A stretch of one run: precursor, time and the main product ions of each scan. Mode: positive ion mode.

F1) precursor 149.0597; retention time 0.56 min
149.0604 / 999; 105.0326 / 181; 130.0472 / 126; 103.0576 / 78; 102.0530 / 73; 84.0825 / 52; 85.0621 / 51; 131.0465 / 42; 84.9567 / 40; 79.0561 / 39; 74.9490 / 38; 84.0421 / 34; 107.0476 / 33; 126.9690 / 33

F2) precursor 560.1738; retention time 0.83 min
202.0496 / 999; 122.0933 / 353; 381.1122 / 320; 220.0649 / 223; 203.0547 / 121; 140.1056 / 91; 301.1586 / 76; 382.1082 / 64; 303.1594 / 60; 351.9347 / 60; 557.2892 / 56; 268.9463 / 55; 290.0129 / 54; 221.0593 / 50

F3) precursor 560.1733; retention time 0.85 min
202.0526 / 999; 122.0930 / 419; 220.0642 / 365; 381.1222 / 240; 221.0685 / 128; 383.1028 / 113; 197.0939 / 105; 301.1647 / 88; 203.0484 / 78; 382.1202 / 64; 351.0174 / 63; 268.9443 / 61; 313.0831 / 61; 428.0954 / 61

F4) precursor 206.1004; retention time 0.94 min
188.0707 / 999; 146.0599 / 305; 189.0740 / 121; 118.0644 / 82; 159.0934 / 72; 144.0801 / 66; 132.0809 / 40; 170.0600 / 29; 143.0719 / 24; 142.0621 / 20; 115.0544 / 16; 147.0637 / 14; 206.0983 / 13; 160.0753 / 12

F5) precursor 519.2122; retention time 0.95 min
188.0715 / 999; 205.0955 / 961; 206.1026 / 202; 146.0542 / 110; 337.0340 / 110; 193.0204 / 105; 161.1124 / 90; 158.9097 / 82; 298.3314 / 80; 353.0853 / 77; 248.9571 / 75; 252.0261 / 70; 261.0500 / 70; 323.0538 / 70

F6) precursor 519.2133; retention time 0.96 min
205.0968 / 999; 188.0729 / 610; 146.0599 / 277; 337.1061 / 157; 206.0988 / 151; 189.0711 / 115; 146.0381 / 98; 427.0305 / 87; 458.9705 / 84; 201.0853 / 81; 428.1685 / 78; 377.0371 / 76; 159.0871 / 73; 251.0717 / 73

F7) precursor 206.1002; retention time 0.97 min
188.0702 / 999; 146.0597 / 443; 144.0803 / 162; 118.0635 / 114; 189.0739 / 102; 132.0789 / 72; 159.0916 / 71; 170.0578 / 55; 143.0750 / 54; 130.0655 / 38; 115.0558 / 27; 142.0657 / 27; 147.0633 / 24; 160.0945 / 20

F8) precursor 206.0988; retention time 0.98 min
188.0701 / 999; 146.0600 / 416; 144.0804 / 128; 118.0647 / 118; 189.0717 / 101; 159.0907 / 68; 132.0810 / 67; 147.0630 / 56; 143.0726 / 52; 170.0598 / 46; 142.0644 / 29; 130.0669 / 27; 115.0522 / 20; 160.0761 / 18

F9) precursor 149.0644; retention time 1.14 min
105.0327 / 999; 102.0807 / 202; 145.1010 / 131; 122.0211 / 114; 130.0055 / 105; 99.0015 / 93; 106.0365 / 84; 131.0928 / 84; 132.0040 / 80; 103.0757 / 67

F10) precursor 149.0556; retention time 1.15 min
149.0594 / 999; 105.0337 / 183; 130.0885 / 20; 131.9944 / 19; 138.0282 / 16; 146.0272 / 16; 130.0015 / 15; 130.9827 / 15; 145.0053 / 13; 88.9534 / 13; 114.0805 / 12; 106.0366 / 11; 116.9660 / 11

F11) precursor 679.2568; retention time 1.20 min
365.1376 / 999; 337.1039 / 335; 366.1337 / 258; 338.1151 / 115; 366.0724 / 115; 540.0042 / 106; 335.1737 / 97; 133.0841 / 89; 184.9619 / 83; 343.6531 / 80; 339.2304 / 77; 367.1367 / 77; 386.9319 / 77; 468.5207 / 77

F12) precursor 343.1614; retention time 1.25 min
163.0740 / 999; 198.0752 / 180; 341.1252 / 166; 164.0785 / 159; 257.9958 / 102; 315.0519 / 78; 209.0374 / 76; 177.0482 / 74; 253.9379 / 65; 78.0317 / 62; 207.1172 / 62; 218.0002 / 62; 164.0531 / 60; 184.0931 / 60

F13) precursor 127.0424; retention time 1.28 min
84.9597 / 999; 84.9444 / 253; 102.9708 / 190; 117.0313 / 122; 97.0497 / 91; 101.0437 / 91; 99.0447 / 79; 120.9800 / 71

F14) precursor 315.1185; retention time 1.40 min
149.0589 / 999; 105.0352 / 116; 150.0635 / 106; 285.1749 / 17; 245.0727 / 16; 149.0175 / 14; 197.0082 / 14; 163.0787 / 13; 155.0875 / 12; 242.9615 / 12; 106.0382 / 11; 255.0529 / 11; 291.0314 / 11; 185.0998 / 10

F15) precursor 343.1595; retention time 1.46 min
163.0743 / 999; 200.0400 / 182; 164.0787 / 152; 197.0788 / 104; 329.1269 / 104; 118.0863 / 97; 172.0082 / 91; 282.0470 / 88; 212.0186 / 81; 218.0134 / 81; 114.0928 / 75; 151.0637 / 75; 300.1369 / 75; 190.9675 / 71

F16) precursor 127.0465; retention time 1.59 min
84.9599 / 999; 109.0474 / 206; 82.0644 / 182; 81.0291 / 127

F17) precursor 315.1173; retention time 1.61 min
149.0589 / 999; 150.0615 / 133; 105.0321 / 102; 106.0342 / 15; 242.1463 / 12; 273.0503 / 12; 96.0507 / 12; 111.0784 / 11; 152.0658 / 11; 162.9817 / 11; 212.9539 / 11; 81.0704 / 10; 197.9790 / 10

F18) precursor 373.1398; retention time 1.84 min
373.1430 / 999; 149.0624 / 114; 335.1949 / 86; 221.9273 / 68; 348.9961 / 68; 279.0972 / 59; 242.0692 / 56; 153.0873 / 52; 164.0656 / 51; 233.0860 / 51; 338.7143 / 51; 117.0602 / 47; 340.7139 / 47; 75.0425 / 45

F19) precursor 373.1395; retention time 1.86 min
373.1378 / 999; 149.0620 / 117; 93.0698 / 93; 338.6834 / 87; 320.0830 / 77; 357.1434 / 77; 190.0298 / 75; 243.0825 / 73; 259.0692 / 65; 259.1768 / 61; 174.0906 / 59; 154.9930 / 57; 211.0300 / 57; 277.0674 / 57

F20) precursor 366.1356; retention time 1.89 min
366.1400 / 999; 357.0312 / 166; 131.0687 / 113; 362.9316 / 109; 181.0324 / 102; 124.0701 / 99; 201.1243 / 99; 236.1340 / 92; 111.0952 / 88; 320.1572 / 88; 138.0620 / 85; 271.9755 / 85; 358.9525 / 85; 198.0852 / 81

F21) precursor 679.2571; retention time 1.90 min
365.1358 / 999; 337.1049 / 379; 366.1289 / 172; 338.0989 / 144; 364.3592 / 115; 539.4472 / 109; 435.1646 / 100; 577.5500 / 89; 254.1482 / 75; 633.9436 / 75; 140.0726 / 72; 287.9464 / 72; 314.2194 / 72; 388.1707 / 72

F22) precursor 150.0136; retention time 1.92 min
105.0330 / 999; 150.0167 / 452; 133.0828 / 198; 117.0094 / 116

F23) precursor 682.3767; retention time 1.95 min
365.1353 / 999; 682.3753 / 965; 337.1040 / 409; 197.1307 / 113; 466.2711 / 108; 366.1353 / 106; 141.1009 / 97; 365.0880 / 91; 170.1013 / 86; 395.2386 / 79; 448.2474 / 79; 280.1703 / 74; 365.0510 / 67; 367.1416 / 67

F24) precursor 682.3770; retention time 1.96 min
682.3768 / 999; 365.1379 / 509; 337.1043 / 274; 169.0958 / 194; 395.2285 / 145; 141.1041 / 144; 366.1399 / 135; 338.1052 / 90; 217.1219 / 85; 422.2281 / 82; 169.1334 / 81; 266.1524 / 69; 466.2615 / 69; 186.0718 / 66

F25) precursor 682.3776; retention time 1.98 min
682.3785 / 999; 365.1364 / 429; 337.1049 / 210; 466.2652 / 184; 366.1405 / 165; 169.0993 / 146; 141.1014 / 144; 204.0858 / 130; 395.2359 / 85; 467.2760 / 83; 377.2209 / 80; 611.3361 / 63; 217.1195 / 62; 591.2822 / 62

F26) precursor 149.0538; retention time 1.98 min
105.0322 / 999; 93.0726 / 93; 106.0378 / 86; 131.1572 / 86; 99.0423 / 66; 105.9785 / 62

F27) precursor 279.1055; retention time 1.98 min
150.0571 / 999; 207.1551 / 222; 84.0422 / 153; 112.0875 / 142; 277.1522 / 135; 221.1852 / 111; 169.1182 / 101; 219.0054 / 101; 261.0881 / 97; 104.0514 / 94; 176.0783 / 90; 176.1397 / 90; 215.0246 / 90; 261.1368 / 90

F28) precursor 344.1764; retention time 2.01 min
163.0732 / 999; 164.0813 / 303; 327.1007 / 160; 163.0488 / 153; 214.1184 / 143; 146.0302 / 127; 230.9455 / 107; 140.9862 / 100; 171.0300 / 97; 200.0596 / 97; 210.8988 / 97; 217.1240 / 93; 105.0326 / 90; 184.0600 / 90

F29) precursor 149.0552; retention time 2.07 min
149.0589 / 999; 105.0326 / 245; 121.0303 / 36; 131.9948 / 32; 130.0896 / 20

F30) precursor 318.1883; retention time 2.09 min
318.1887 / 999; 150.0645 / 536; 149.0591 / 224; 175.0973 / 163; 139.0779 / 131; 157.0857 / 93; 168.1079 / 81; 240.7802 / 66; 255.1549 / 65; 245.0164 / 59; 97.0999 / 56; 128.0321 / 54; 167.1051 / 54; 85.0276 / 52

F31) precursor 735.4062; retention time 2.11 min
735.4042 / 999; 371.1965 / 801; 266.1505 / 365; 372.1936 / 309; 169.0970 / 223; 294.1750 / 156; 274.1392 / 145; 169.1364 / 142; 186.0760 / 142; 337.2312 / 142; 204.0869 / 131; 348.2096 / 125; 141.1011 / 117; 320.1338 / 106

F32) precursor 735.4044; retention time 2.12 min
735.4052 / 999; 371.1908 / 529; 274.1400 / 177; 169.0959 / 148; 372.1909 / 125; 365.2225 / 79; 267.1474 / 66; 195.1127 / 55; 462.2761 / 55; 666.3770 / 53; 294.1805 / 47; 669.7265 / 46; 266.1468 / 45; 637.2373 / 45

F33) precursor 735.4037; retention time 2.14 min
735.4078 / 999; 371.1920 / 562; 169.0966 / 195; 274.1378 / 163; 266.1510 / 156; 372.1954 / 114; 365.2177 / 101; 141.1018 / 59; 337.2241 / 50; 665.3760 / 41; 338.2179 / 40; 199.1080 / 38; 294.1832 / 35; 267.1573 / 34

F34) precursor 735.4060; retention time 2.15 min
735.4041 / 999; 371.1917 / 575; 169.0993 / 217; 274.1427 / 146; 365.2199 / 145; 141.1033 / 89; 372.1920 / 87; 266.1488 / 80; 171.1140 / 67; 664.3577 / 64; 204.0875 / 54; 294.1964 / 53; 353.1851 / 46; 337.2253 / 44

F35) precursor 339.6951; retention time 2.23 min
338.1063 / 999; 217.1186 / 240; 169.0969 / 204; 295.1694 / 105; 337.1053 / 86; 296.1570 / 81; 102.0549 / 51; 266.1506 / 51; 141.1037 / 47; 295.6825 / 46; 315.1748 / 43; 175.1220 / 42; 215.0205 / 42; 211.0364 / 41

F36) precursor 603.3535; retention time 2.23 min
337.1050 / 999; 603.3550 / 360; 506.2943 / 174; 453.1518 / 112; 506.2636 / 102; 294.1694 / 100; 425.2331 / 95; 342.9323 / 93; 391.2325 / 93; 213.1379 / 88; 442.4868 / 88; 479.0580 / 79; 97.0292 / 74; 196.1205 / 74

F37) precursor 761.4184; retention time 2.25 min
761.4191 / 999; 314.1682 / 526; 155.0845 / 380; 252.1343 / 380; 217.1197 / 283; 607.3501 / 280; 448.2575 / 263; 349.1855 / 246; 295.1832 / 170; 664.3623 / 143; 391.2424 / 137; 620.3398 / 137; 585.0522 / 127; 449.2446 / 123

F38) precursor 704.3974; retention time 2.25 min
704.3935 / 999; 314.1706 / 699; 607.3405 / 413; 391.2369 / 394; 217.1180 / 270; 294.1790 / 205; 195.1160 / 159; 315.1796 / 146; 392.2299 / 146; 468.5230 / 122; 609.3442 / 122; 196.1119 / 103; 197.1231 / 103; 644.0244 / 97

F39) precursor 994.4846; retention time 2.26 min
994.4888 / 999; 314.1696 / 755; 294.1790 / 468; 607.3425 / 372; 217.1206 / 342; 371.1953 / 257; 681.3319 / 187; 186.0766 / 159; 295.1895 / 145; 485.1992 / 145; 608.3499 / 132; 227.1086 / 98; 554.2662 / 98; 682.3182 / 98

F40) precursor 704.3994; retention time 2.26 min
704.4012 / 999; 217.1195 / 237; 314.1777 / 216; 607.3214 / 138; 392.2368 / 134; 195.1111 / 131; 204.0897 / 124; 266.1868 / 120; 391.2359 / 113; 644.0075 / 113; 315.1608 / 98; 294.1838 / 94; 149.0597 / 87; 144.0671 / 82

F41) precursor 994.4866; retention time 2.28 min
994.4860 / 999; 314.1710 / 439; 294.1828 / 395; 681.3246 / 266; 217.1158 / 199; 607.3380 / 187; 371.1894 / 171; 608.3466 / 141; 682.3223 / 133; 204.0774 / 113; 218.1228 / 101; 804.5982 / 101; 315.1716 / 91; 195.1141 / 89

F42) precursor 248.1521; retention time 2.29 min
248.1532 / 999; 225.0916 / 619; 229.2033 / 337; 155.1171 / 262; 215.0218 / 175; 212.1743 / 137; 119.0531 / 114; 226.0979 / 112; 91.0524 / 98; 105.0259 / 93; 179.0820 / 91; 184.1180 / 89; 147.0374 / 84; 154.0574 / 75

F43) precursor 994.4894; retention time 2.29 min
994.4843 / 999; 314.1711 / 562; 607.3493 / 496; 294.1838 / 387; 681.3176 / 237; 217.1215 / 232; 608.3462 / 197; 195.1138 / 187; 682.3254 / 153; 413.2065 / 136; 167.1195 / 131; 387.1994 / 128; 371.1823 / 126; 299.0980 / 94

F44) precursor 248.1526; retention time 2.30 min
225.0921 / 999; 248.1515 / 738; 229.2033 / 364; 155.1198 / 307; 226.0968 / 257; 119.0466 / 165; 210.0662 / 165; 197.1280 / 147; 129.1369 / 119; 225.0641 / 114; 227.1479 / 108; 212.1789 / 97; 230.2063 / 83; 183.0787 / 75

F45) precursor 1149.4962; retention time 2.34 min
342.1652 / 999; 1149.4846 / 785; 1003.4371 / 492; 800.3567 / 306; 245.1124 / 260; 301.1276 / 223; 399.1793 / 192; 500.2434 / 189; 1005.4403 / 174; 801.3646 / 165; 459.2163 / 147; 524.2269 / 147; 635.2849 / 147; 400.1942 / 137

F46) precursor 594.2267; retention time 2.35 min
594.2243 / 999; 521.1953 / 362; 521.6909 / 205; 186.0774 / 190; 204.0872 / 166; 461.1798 / 152; 438.0340 / 126; 461.6721 / 123; 471.0791 / 123; 522.1982 / 117; 337.1006 / 114; 462.2699 / 108; 388.1335 / 105; 452.0312 / 105

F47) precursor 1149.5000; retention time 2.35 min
1149.4941 / 999; 342.1642 / 837; 800.3618 / 452; 1003.4423 / 444; 399.1859 / 430; 245.1124 / 420; 1004.4424 / 321; 500.2323 / 263; 252.1376 / 181; 301.1347 / 165; 482.2238 / 159; 801.3636 / 154; 606.2565 / 146; 344.1763 / 144

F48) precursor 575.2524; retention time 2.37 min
75.0441 / 999; 126.0549 / 937; 502.2257 / 886; 245.1120 / 668; 342.1675 / 567; 301.1284 / 319; 502.7204 / 301; 130.0645 / 257; 337.1076 / 239; 129.0532 / 191; 159.0933 / 182; 266.0890 / 164; 343.1688 / 158; 441.1926 / 155

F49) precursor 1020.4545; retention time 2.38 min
1020.4482 / 999; 213.1245 / 715; 874.4002 / 477; 371.2000 / 396; 301.1294 / 379; 671.3057 / 276; 256.1089 / 218; 875.4031 / 215; 270.1428 / 204; 273.1317 / 195; 556.2496 / 178; 402.1826 / 172; 605.2643 / 152; 283.1062 / 123

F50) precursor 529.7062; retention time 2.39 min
456.6761 / 999; 529.7028 / 939; 457.1781 / 496; 282.1128 / 203; 325.0842 / 147; 348.0869 / 143; 397.1607 / 140; 363.1422 / 133; 472.1595 / 130; 248.0830 / 127; 485.2461 / 127; 355.1484 / 123; 399.0367 / 123; 432.1324 / 123

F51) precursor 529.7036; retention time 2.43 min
456.6764 / 999; 529.7075 / 921; 457.1790 / 630; 396.6546 / 230; 449.6930 / 158; 458.1678 / 128; 457.6804 / 125; 130.0668 / 114; 527.7224 / 103; 267.1240 / 100; 321.9661 / 100; 355.1368 / 100; 294.0847 / 97; 212.9704 / 94

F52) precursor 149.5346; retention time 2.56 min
105.0328 / 999; 147.0313 / 129; 132.0971 / 110; 137.0544 / 110; 131.0739 / 87; 77.0391 / 76

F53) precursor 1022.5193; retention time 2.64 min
342.1989 / 999; 1022.5289 / 781; 343.2028 / 320; 635.3880 / 280; 681.3174 / 198; 294.1833 / 186; 245.1518 / 172; 392.2362 / 163; 636.3804 / 143; 195.1105 / 129; 682.3514 / 123; 795.3044 / 120; 462.2303 / 115; 266.1878 / 109

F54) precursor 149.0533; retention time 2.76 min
105.0355 / 999; 105.0179 / 147; 130.0824 / 137; 132.0058 / 117; 77.0328 / 112; 128.0193 / 112; 145.0065 / 106; 131.0021 / 81

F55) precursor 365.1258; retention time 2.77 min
262.1915 / 999; 173.1278 / 908; 189.0422 / 885; 334.6629 / 840; 214.1152 / 817; 307.1508 / 772; 350.0403 / 772; 86.0957 / 727; 132.0992 / 681; 177.0821 / 681; 217.0902 / 636; 363.2500 / 590; 243.1460 / 568; 339.2206 / 568

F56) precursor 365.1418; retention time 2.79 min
365.1385 / 999; 143.1192 / 104; 205.0935 / 86; 97.0597 / 80; 160.1254 / 58; 196.1281 / 55; 202.0911 / 55; 217.0954 / 55; 321.1137 / 55; 205.0093 / 53; 305.1458 / 53; 345.0696 / 51; 316.9623 / 46; 276.9444 / 44

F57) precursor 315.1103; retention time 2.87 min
149.0599 / 999; 150.0622 / 129; 105.0326 / 113; 171.1037 / 18; 254.2167 / 17; 274.0569 / 17; 148.9186 / 16; 178.0515 / 16; 264.0915 / 16; 185.0026 / 15; 149.1119 / 15; 104.9338 / 14; 126.0328 / 14; 189.0099 / 14

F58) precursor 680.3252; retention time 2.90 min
365.1390 / 999; 337.1045 / 340; 229.1553 / 306; 607.2909 / 282; 607.7918 / 134; 126.0524 / 123; 366.1433 / 117; 608.3047 / 92; 365.0958 / 85; 552.3080 / 74; 641.1385 / 74; 230.1546 / 67; 608.2360 / 61; 324.1520 / 59

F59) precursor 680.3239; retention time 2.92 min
365.1349 / 999; 337.1062 / 859; 607.2938 / 435; 229.1601 / 417; 366.1397 / 315; 607.7972 / 222; 75.0420 / 177; 204.0847 / 173; 338.1065 / 140; 365.0915 / 112; 339.1019 / 110; 550.2713 / 100; 532.9366 / 94; 238.1303 / 92

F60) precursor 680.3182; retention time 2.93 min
365.1373 / 999; 337.1038 / 567; 229.1507 / 517; 366.1373 / 300; 607.2932 / 203; 116.0692 / 197; 127.0858 / 162; 324.1551 / 138; 213.1181 / 126; 558.7720 / 118; 204.0851 / 115; 678.3563 / 106; 138.0581 / 103; 155.0880 / 103

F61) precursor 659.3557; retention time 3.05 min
229.1531 / 999; 333.1346 / 999; 226.1544 / 688; 650.8593 / 607; 268.1280 / 594; 91.0989 / 581; 511.3122 / 581; 131.0842 / 567; 429.7626 / 553; 512.1147 / 540; 536.3174 / 486; 213.0884 / 472; 430.4677 / 472; 493.8678 / 472

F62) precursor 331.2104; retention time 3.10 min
149.0605 / 999; 331.2077 / 489; 329.1958 / 116; 105.0338 / 86; 267.1892 / 39; 224.2605 / 33; 167.0818 / 26; 107.0945 / 25; 131.0477 / 25; 254.0157 / 24; 204.0692 / 23; 285.1856 / 21; 311.0658 / 21; 215.0321 / 20

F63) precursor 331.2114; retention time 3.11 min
149.0597 / 999; 331.2106 / 756; 329.1873 / 99; 150.0615 / 82; 105.0325 / 54; 241.0981 / 31; 301.1089 / 30; 162.0265 / 29; 201.0412 / 24; 253.1873 / 24; 307.0115 / 24; 216.0883 / 22; 291.1001 / 22; 203.0692 / 21

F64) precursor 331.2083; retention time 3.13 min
331.2092 / 999; 149.0593 / 690; 329.1894 / 88; 150.0615 / 64; 105.0317 / 36; 313.2206 / 33; 301.1164 / 29; 172.1095 / 27; 233.0605 / 27; 195.1181 / 27; 313.0094 / 27; 245.0890 / 25; 209.1037 / 23; 314.2914 / 23

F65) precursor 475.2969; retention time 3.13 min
229.1552 / 999; 445.4264 / 135; 120.0815 / 111; 397.1951 / 109; 378.2320 / 98; 215.0249 / 88; 164.0730 / 81; 115.0908 / 71; 219.1442 / 68; 363.0722 / 68; 376.2252 / 68; 230.1395 / 64; 274.0451 / 64; 125.0557 / 62

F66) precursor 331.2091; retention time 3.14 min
331.2096 / 999; 149.0595 / 862; 150.0647 / 68; 329.1970 / 56; 86.0992 / 32; 292.1648 / 32; 315.1232 / 26; 179.1083 / 26; 213.1065 / 26; 231.0322 / 24; 147.0741 / 22; 177.0159 / 22; 320.0316 / 22; 177.1652 / 21

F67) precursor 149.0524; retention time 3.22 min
105.0339 / 999; 106.0410 / 264; 95.0491 / 128; 133.0537 / 120; 132.1009 / 112; 128.0427 / 96; 124.0326 / 88

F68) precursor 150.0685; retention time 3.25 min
105.0335 / 999; 129.0262 / 151; 137.0592 / 139; 122.0086 / 118; 119.0147 / 106; 128.0215 / 98; 132.1023 / 98; 106.0361 / 77; 127.0491 / 77; 134.9772 / 77

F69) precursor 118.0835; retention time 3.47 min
118.0859 / 999; 100.1104 / 39

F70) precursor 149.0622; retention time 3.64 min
149.0594 / 999; 105.0324 / 262; 130.0096 / 25

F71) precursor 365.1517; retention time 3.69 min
226.0932 / 999; 315.1328 / 916; 363.2379 / 770; 324.0573 / 666; 142.0810 / 603; 179.1017 / 603; 218.1005 / 603; 248.1296 / 603; 255.0850 / 603; 338.6552 / 583; 187.0860 / 562; 296.6825 / 562; 309.1094 / 562; 339.0593 / 562

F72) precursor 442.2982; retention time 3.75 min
442.2977 / 999; 177.0555 / 180; 347.1200 / 141; 440.2309 / 128; 120.0904 / 118; 244.8729 / 118; 268.8122 / 111; 314.1118 / 111; 136.9343 / 108; 304.1743 / 108; 319.0786 / 105; 122.0735 / 102; 169.0867 / 98; 255.0774 / 98

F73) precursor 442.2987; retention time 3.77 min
442.2952 / 999; 177.0538 / 138; 240.0980 / 106; 434.2376 / 100; 387.0091 / 98; 390.1638 / 95; 145.0273 / 90; 147.1000 / 90; 124.9886 / 84; 144.9906 / 84; 390.1399 / 84; 408.2928 / 84; 103.0513 / 81; 317.0964 / 79

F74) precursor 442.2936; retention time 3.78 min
442.2968 / 999; 177.0522 / 784; 146.0339 / 176; 178.0609 / 148; 303.0797 / 148; 247.9515 / 121; 439.1833 / 121; 145.0328 / 109; 332.2407 / 109; 201.0645 / 103; 267.1693 / 103; 404.2394 / 100; 119.0879 / 97; 249.0458 / 97

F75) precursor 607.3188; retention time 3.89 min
180.1011 / 999; 484.2500 / 508; 303.1717 / 426; 304.1768 / 207; 604.3195 / 191; 485.2511 / 164; 288.1434 / 156; 164.0728 / 117; 605.3298 / 117; 482.2336 / 98; 213.1000 / 96; 299.1338 / 96; 197.1369 / 93; 285.0611 / 93

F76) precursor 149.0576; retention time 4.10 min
149.0595 / 999; 105.0351 / 188; 91.0549 / 46; 146.0296 / 31; 95.0477 / 30; 142.0280 / 30; 85.9445 / 27

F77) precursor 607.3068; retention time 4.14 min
166.0865 / 999; 291.1723 / 467; 148.0748 / 412; 180.1014 / 318; 605.3000 / 173; 302.1571 / 157; 303.1715 / 143; 167.0890 / 129; 312.1573 / 117; 287.1312 / 115; 184.1137 / 92; 304.1689 / 92; 291.1239 / 87; 297.1290 / 87

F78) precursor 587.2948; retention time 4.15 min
343.1678 / 999; 587.2903 / 379; 465.2256 / 332; 346.1933 / 209; 464.2192 / 190; 466.2324 / 176; 463.2175 / 164; 585.2743 / 164; 462.2020 / 162; 344.1655 / 137; 406.2107 / 128; 164.0709 / 113; 390.1866 / 101; 404.1968 / 95

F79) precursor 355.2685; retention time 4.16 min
355.2641 / 999; 147.1175 / 174; 161.1383 / 145; 221.1561 / 122; 131.0879 / 105; 81.0707 / 99; 133.1010 / 97; 175.1124 / 91; 213.1654 / 89; 155.0922 / 85; 199.1519 / 85; 247.1738 / 85; 135.1215 / 79; 256.2263 / 79

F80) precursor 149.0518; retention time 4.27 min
105.0342 / 999; 106.0381 / 383; 97.0019 / 338; 131.9582 / 218; 122.0698 / 210; 130.0499 / 135

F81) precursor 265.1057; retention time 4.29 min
265.1053 / 999; 195.2514 / 106; 157.0789 / 98; 112.9973 / 90; 242.0357 / 70; 262.0695 / 70; 98.9731 / 67; 203.9745 / 67; 177.0996 / 62; 188.0808 / 62; 234.1044 / 62; 187.1128 / 59; 234.1479 / 59; 244.0463 / 56

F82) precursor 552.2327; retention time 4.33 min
529.2147 / 999; 511.2064 / 466; 413.2391 / 426; 395.2236 / 296; 493.1981 / 270; 530.2181 / 228; 531.2181 / 216; 431.2493 / 197; 414.2401 / 169; 494.2030 / 119; 449.2583 / 117; 432.2488 / 90; 550.2959 / 87; 397.2683 / 86

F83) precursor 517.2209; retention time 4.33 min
142.9396 / 999; 517.2208 / 517; 342.2544 / 133; 160.9487 / 98; 435.0907 / 84; 357.2911 / 74; 337.1038 / 72; 501.2983 / 67; 299.1568 / 63; 148.0844 / 61; 187.1501 / 61; 355.9443 / 61; 159.1154 / 59; 161.1312 / 59

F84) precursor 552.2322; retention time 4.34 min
529.2156 / 999; 413.2386 / 502; 530.2220 / 502; 511.2038 / 418; 493.1945 / 325; 431.2502 / 225; 395.2291 / 212; 531.2242 / 170; 414.2444 / 151; 494.2021 / 80; 527.1960 / 71; 396.2262 / 70; 83.0863 / 61; 432.2389 / 61

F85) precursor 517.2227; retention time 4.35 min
142.9391 / 999; 517.2276 / 423; 160.9465 / 100; 253.9052 / 87; 242.0865 / 84; 357.2733 / 74; 399.2645 / 67; 134.0091 / 63; 189.0942 / 63; 366.0857 / 63; 181.1004 / 58; 205.1315 / 58; 379.9382 / 58; 315.1203 / 54

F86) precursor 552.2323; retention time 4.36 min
529.2171 / 999; 413.2373 / 290; 395.2286 / 275; 530.2187 / 230; 493.1950 / 223; 511.2039 / 220; 431.2488 / 169; 449.2545 / 103; 531.2114 / 99; 414.2447 / 73; 396.2299 / 71; 512.2110 / 69; 548.2302 / 49; 154.9325 / 47

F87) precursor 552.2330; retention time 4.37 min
529.2180 / 999; 413.2388 / 292; 530.2189 / 209; 511.2053 / 198; 431.2496 / 165; 395.2244 / 164; 531.2174 / 126; 493.1951 / 124; 414.2443 / 116; 512.2080 / 79; 513.2078 / 78; 552.2331 / 62; 494.1985 / 55; 396.2261 / 52

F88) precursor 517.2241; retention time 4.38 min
142.9393 / 999; 517.2259 / 323; 358.2844 / 84; 431.2112 / 55; 146.0894 / 50; 177.1322 / 49; 310.1728 / 45; 432.1306 / 45; 419.1021 / 39; 144.0906 / 38; 161.1333 / 38; 385.1142 / 38; 401.3460 / 38; 213.1467 / 35

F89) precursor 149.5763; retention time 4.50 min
105.0338 / 999; 106.0356 / 276; 116.0462 / 188; 107.0409 / 165; 123.0953 / 159

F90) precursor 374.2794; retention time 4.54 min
355.2654 / 999; 356.2689 / 281; 239.1813 / 92; 374.2809 / 91; 213.1645 / 77; 245.1550 / 76; 199.1493 / 64; 159.1172 / 61; 337.2557 / 58; 254.2046 / 56; 145.1024 / 48; 185.1333 / 44; 273.1868 / 41; 357.2715 / 39

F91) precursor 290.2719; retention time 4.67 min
290.2715 / 999; 242.2517 / 312; 243.2579 / 143; 242.2267 / 88; 207.1403 / 69; 131.0947 / 67; 165.1358 / 63; 249.9570 / 57; 288.1797 / 55; 227.0182 / 53; 85.0111 / 51; 180.0693 / 51; 242.2896 / 51; 124.0881 / 47

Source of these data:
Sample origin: Homo sapiens
MS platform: impact
Sample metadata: clinical group: healthy; extract: ethanol-water (9:1); material: feces; method: C18 reverse phase, ESI positive, Maxis Impact HD; time: day 2
Project: Malawi Legume Study
Repository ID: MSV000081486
